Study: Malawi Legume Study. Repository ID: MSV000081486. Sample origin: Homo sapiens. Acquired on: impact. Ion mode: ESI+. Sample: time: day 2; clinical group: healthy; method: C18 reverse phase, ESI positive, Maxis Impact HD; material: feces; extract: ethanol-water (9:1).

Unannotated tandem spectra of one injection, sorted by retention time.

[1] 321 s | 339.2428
strong (>30%): 337.101
medium (5-30%): 111.081 163.143 165.013 176.932 188.013 249.040 281.096 284.025 288.142 293.121 306.227 314.889 337.194

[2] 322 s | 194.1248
strong (>30%): 135.041
medium (5-30%): 107.082 133.098 136.080 161.994 169.991 170.087 171.982 173.132 179.987 183.018 183.054 184.234 190.957

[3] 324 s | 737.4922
strong (>30%): 737.495
medium (5-30%): 97.028 313.175 371.164 412.877 429.259 534.075 611.036 734.568
weak (<5%): 464.996 619.075 695.482 709.507 731.594

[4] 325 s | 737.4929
strong (>30%): 737.497
weak (<5%): 157.110 159.093 184.027 184.070 229.168 236.122 356.870 371.178 373.067 395.944 429.953 464.081 668.104

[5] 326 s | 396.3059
strong (>30%): 396.304
medium (5-30%): 80.944 83.090 85.026 93.069 133.060 144.102 147.104 249.207 267.047 309.175 355.209 357.141 394.291

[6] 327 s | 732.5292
strong (>30%): 117.090 234.173 239.138 295.163 356.727 409.071 499.202 559.033 564.422 621.340 621.405 671.929 718.562 732.539

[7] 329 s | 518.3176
strong (>30%): 184.071 518.316
medium (5-30%): 104.105 125.000 155.105 170.960 181.079 185.047 185.074 374.136 456.034 457.019 502.964 503.315

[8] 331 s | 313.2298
strong (>30%): 149.059 313.233
medium (5-30%): 85.026 131.053 160.054 189.131 215.138 225.028 242.959 243.151 249.173 251.191 302.082 311.228

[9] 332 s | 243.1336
strong (>30%): 243.134
medium (5-30%): 241.112
weak (<5%): 107.966 161.136 189.003 194.945 220.003 226.214

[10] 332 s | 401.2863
strong (>30%): 401.285
medium (5-30%): 158.927 183.118 190.097 208.966 244.966 253.014 255.972 285.047 318.015 336.104 359.114 381.682 386.807

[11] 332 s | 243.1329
strong (>30%): 243.132
medium (5-30%): 119.082 162.908 168.068 176.032 198.091 207.142 241.109
weak (<5%): 98.069 129.000 130.038 144.931 203.994 216.029

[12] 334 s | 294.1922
strong (>30%): 112.027 203.109 223.049 294.193
medium (5-30%): 81.073 109.102 121.035 149.012 167.020 204.117 237.104 239.121 257.146 275.147

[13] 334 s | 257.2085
strong (>30%): 257.207
medium (5-30%): 98.107 109.093 119.080 123.119 131.015 141.079 149.009 162.112 183.173 205.036 221.216 226.101 240.268

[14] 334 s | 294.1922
strong (>30%): 112.027 203.110 223.044 294.192
medium (5-30%): 85.099 112.006 121.031 129.063 130.998 149.013 160.030 183.171 275.158 276.153

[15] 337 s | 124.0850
strong (>30%): 124.086
medium (5-30%): 100.950

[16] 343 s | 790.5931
strong (>30%): 119.049 184.073 221.002 788.303 790.590
medium (5-30%): 155.097 198.053 393.255 418.328 433.983 450.836 605.244 726.070 769.896

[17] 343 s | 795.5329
strong (>30%): 795.541
medium (5-30%): 400.004
weak (<5%): 97.099 221.142 262.933 318.981 389.095 461.186 642.530 675.299 717.724 737.145 751.013 793.574

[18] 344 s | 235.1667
strong (>30%): 235.165
medium (5-30%): 102.967 127.047 135.964 139.037 173.020 174.974 180.107 191.061 194.092 201.097 212.140 213.040 226.289

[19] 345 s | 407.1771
strong (>30%): 407.178
medium (5-30%): 111.003 147.109 245.190 309.907 339.163 345.193 360.021 360.091 365.051 367.087 382.663 385.055 402.993

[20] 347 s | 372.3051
strong (>30%): 85.028 372.309
medium (5-30%): 109.101 134.927 162.095 261.053 280.194 299.070 311.251 313.231 334.317 349.157 351.236 355.003

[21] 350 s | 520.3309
strong (>30%): 184.071 520.335
medium (5-30%): 104.107 185.072
weak (<5%): 115.041 186.985 297.285 337.261 337.277 378.122 423.014 497.114 502.318 518.320

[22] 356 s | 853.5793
strong (>30%): 853.576
weak (<5%): 97.905 127.146 177.106 184.074 209.016 273.016 426.663 453.492 455.152 463.774 691.318 748.255 836.988

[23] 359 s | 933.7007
strong (>30%): 337.204 355.212 635.450 636.453
medium (5-30%): 261.098 319.191 338.208 356.220 373.222 637.458
weak (<5%): 225.081 243.086 343.223 635.534

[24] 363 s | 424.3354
strong (>30%): 424.339
medium (5-30%): 85.029 170.042 356.220 422.323
weak (<5%): 109.097 117.998 254.008 258.044 265.259 306.959 318.954 377.169 383.183

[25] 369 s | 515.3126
strong (>30%): 104.106 459.243 515.312
medium (5-30%): 86.095 104.083 146.979 184.075 313.267 460.239 463.012 513.798
weak (<5%): 154.941 262.254 308.281

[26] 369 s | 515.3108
strong (>30%): 104.105 459.246 515.318
medium (5-30%): 86.095 146.981 164.993 184.071 247.020 313.268 460.249 479.319 485.782
weak (<5%): 240.105 504.803

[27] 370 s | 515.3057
strong (>30%): 104.105 459.245 515.308
medium (5-30%): 86.095 146.983 216.975 240.097 313.269 315.130 322.949 424.658 449.170 460.248 478.255

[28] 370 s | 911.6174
strong (>30%): 911.625
medium (5-30%): 104.103 184.073 321.102 459.244 518.323 865.206
weak (<5%): 100.948 162.943 301.151 314.282 328.039 515.304 806.062

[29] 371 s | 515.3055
strong (>30%): 104.105 459.243 515.312
medium (5-30%): 86.094 146.981 164.992 176.991 216.976 313.266 460.252 467.202 478.333 513.313
weak (<5%): 461.262

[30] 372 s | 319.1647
strong (>30%): 319.165
medium (5-30%): 85.101 104.107 105.114 125.003 153.847 184.070 240.103 240.235 277.152 295.202 298.158 313.205 314.023
